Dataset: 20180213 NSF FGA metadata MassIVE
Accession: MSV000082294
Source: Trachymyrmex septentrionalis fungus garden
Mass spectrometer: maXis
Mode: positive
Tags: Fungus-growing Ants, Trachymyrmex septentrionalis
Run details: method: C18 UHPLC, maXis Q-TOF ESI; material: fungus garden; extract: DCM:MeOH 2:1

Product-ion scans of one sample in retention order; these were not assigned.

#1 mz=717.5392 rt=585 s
strong (>30%): 194.982 195.013
medium (5-30%): 169.174 251.002 299.278 327.088 453.220 467.237 523.451 523.503

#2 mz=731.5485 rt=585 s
strong (>30%): 195.013
medium (5-30%): 124.108 196.002 299.260 313.261 419.241 535.507 537.497 729.527 731.543

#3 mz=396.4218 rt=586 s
strong (>30%): 326.350 396.428
medium (5-30%): 130.117 158.197 197.142 256.255 326.262 326.295 327.346 393.923

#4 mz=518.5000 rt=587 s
strong (>30%): 182.187 312.290 312.314 448.448
medium (5-30%): 149.134 252.216 313.315 448.402 449.422 449.484

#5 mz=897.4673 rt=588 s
strong (>30%): 415.183 563.096 563.143 563.178 563.248 564.239 619.206 619.312 675.362
medium (5-30%): 675.401

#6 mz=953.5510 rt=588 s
strong (>30%): 163.112 415.175 563.218 564.218 619.300 620.296 675.351 731.409
medium (5-30%): 149.058 675.242

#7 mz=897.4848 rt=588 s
strong (>30%): 415.179 563.231 564.238 619.295 675.363
medium (5-30%): 149.059 163.112 619.134 620.285 676.360

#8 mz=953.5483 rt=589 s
strong (>30%): 563.224 564.237 619.288 620.303 675.361 731.421
medium (5-30%): 415.161 415.194 563.099 563.286

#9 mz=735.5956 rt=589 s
strong (>30%): 391.257 521.406
medium (5-30%): 163.114 271.157 392.250 522.406 540.391 623.458 651.521 733.555

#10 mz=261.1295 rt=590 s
strong (>30%): 115.960 161.088 167.080 186.046 187.080 191.101 203.150 208.873 215.894 240.746

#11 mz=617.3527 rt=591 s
strong (>30%): 219.170 220.175 351.128
medium (5-30%): 203.149 260.176 301.248 333.111 396.417 403.210 539.997

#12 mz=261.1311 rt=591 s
strong (>30%): 261.130
medium (5-30%): 126.955 168.091 177.078 180.098 200.092 236.857
